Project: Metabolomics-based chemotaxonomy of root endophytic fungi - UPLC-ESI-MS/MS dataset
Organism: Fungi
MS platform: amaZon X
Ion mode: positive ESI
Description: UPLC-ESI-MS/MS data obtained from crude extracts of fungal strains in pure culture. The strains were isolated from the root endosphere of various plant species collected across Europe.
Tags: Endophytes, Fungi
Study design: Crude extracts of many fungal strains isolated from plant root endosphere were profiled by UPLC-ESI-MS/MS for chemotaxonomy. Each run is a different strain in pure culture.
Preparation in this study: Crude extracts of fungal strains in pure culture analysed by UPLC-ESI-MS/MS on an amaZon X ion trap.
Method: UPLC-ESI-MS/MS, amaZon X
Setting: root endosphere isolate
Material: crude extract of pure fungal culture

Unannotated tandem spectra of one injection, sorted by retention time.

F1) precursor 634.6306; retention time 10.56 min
m/z  Abund
590.245  23
562.234  14
551.194  17
550.208  153
549.231  571
535.219  20
523.228  43
522.246  247
521.243  999
467.274  17
463.215  14
450.295  47
449.235  217
435.277  14
422.208  125
421.200  438
354.223  64
338.259  29
337.147  199
336.141  786
326.170  30
309.125  80
308.115  370
252.179  14
236.146  31
219.113  24
218.099  130
190.078  20

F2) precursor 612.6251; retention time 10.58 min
m/z  Abund
594.318  18
585.254  50
584.286  163
500.229  105
499.229  396
498.671  17
484.392  18
445.060  36
427.309  47
417.148  38
413.262  29
400.167  37
399.211  210
371.161  24
332.148  38
317.092  16
314.123  29
287.115  16
286.003  29
268.121  18
216.236  16
215.145  42
214.076  559
197.124  83
196.125  999
187.043  31
186.119  138
168.126  16

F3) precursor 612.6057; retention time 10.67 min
m/z  Abund
595.313  18
594.263  56
585.422  46
584.318  176
566.319  23
527.249  43
501.303  21
500.237  102
499.984  18
499.271  421
471.371  20
445.191  43
444.879  24
428.169  27
427.264  82
417.034  36
416.822  20
400.194  35
399.217  229
314.094  21
286.144  61
232.130  15
215.053  29
214.086  504
197.107  81
196.117  999
187.162  27
186.114  231

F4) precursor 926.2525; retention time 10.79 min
m/z  Abund
707.576  17
632.060  18
613.245  179
612.262  999
585.329  12
584.297  83
500.190  18
499.235  113
485.359  16
482.053  11
471.274  16
427.325  15
418.178  35
417.224  17
400.118  20
399.233  95
371.292  12
314.245  18

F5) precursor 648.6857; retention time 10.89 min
m/z  Abund
564.203  22
563.306  60
551.279  31
550.224  144
549.285  449
537.263  59
536.228  254
535.253  999
521.196  34
467.210  23
464.178  45
463.220  185
453.251  51
449.241  207
436.247  79
435.236  438
354.151  83
340.088  48
338.132  120
337.159  189
336.145  880
324.092  24
323.046  42
322.114  360
236.115  72
218.046  108
204.030  24
197.047  30

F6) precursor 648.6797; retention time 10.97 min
m/z  Abund
620.337  67
564.271  57
563.297  201
550.260  95
549.262  339
536.287  270
535.264  999
521.245  184
520.251  43
479.240  49
465.172  41
464.235  239
463.226  973
453.240  49
449.261  94
436.285  193
435.243  619
421.239  71
363.157  77
354.170  86
350.190  183
337.125  83
336.136  587
323.151  92
322.147  255
308.096  103
250.038  80
218.085  90

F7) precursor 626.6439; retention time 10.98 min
m/z  Abund
608.303  35
599.339  97
598.287  377
514.210  127
513.266  410
499.284  138
485.237  110
441.213  52
431.233  71
428.292  38
427.243  116
414.133  95
413.213  535
399.126  76
386.151  56
385.196  149
315.172  45
314.199  55
232.099  82
228.130  141
215.134  61
214.084  773
211.190  36
210.133  479
200.100  88
197.097  76
196.114  999
186.131  230

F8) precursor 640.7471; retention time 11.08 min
m/z  Abund
622.368  11
613.299  53
612.308  153
611.442  13
528.243  128
527.262  386
500.287  10
446.232  14
445.233  18
445.019  24
428.212  71
427.251  228
425.053  14
414.297  17
399.186  13
398.861  10
314.211  12
314.082  33
268.167  23
215.099  49
214.109  503
197.099  124
196.118  999
186.131  51

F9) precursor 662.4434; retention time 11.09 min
m/z  Abund
643.352  17
551.313  42
550.268  249
549.255  999
467.196  11
451.264  22
450.342  69
449.233  359
355.158  21
354.116  107
338.190  40
337.139  165
336.172  863
236.113  38
219.016  18
218.109  125
196.136  16

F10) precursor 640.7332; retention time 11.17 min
m/z  Abund
613.322  20
612.325  194
529.449  22
528.268  119
527.276  360
526.863  13
499.305  15
445.223  23
428.305  41
427.263  291
414.214  28
399.248  22
315.091  16
314.093  54
268.161  18
215.090  60
214.100  528
197.125  79
196.780  17
196.124  999
187.122  12
186.089  66

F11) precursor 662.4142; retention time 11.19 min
m/z  Abund
644.350  45
643.338  64
642.446  24
618.397  13
562.372  13
551.265  33
550.271  174
549.260  999
535.186  14
532.481  16
468.258  13
451.288  30
450.320  59
449.227  243
435.241  11
430.344  12
421.199  13
355.118  13
354.151  94
338.167  23
337.168  170
336.154  811
322.081  15
303.315  15
236.066  11
232.090  24
219.082  12
218.062  88

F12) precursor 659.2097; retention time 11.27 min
m/z  Abund
643.368  32
642.286  114
641.304  453
640.375  999
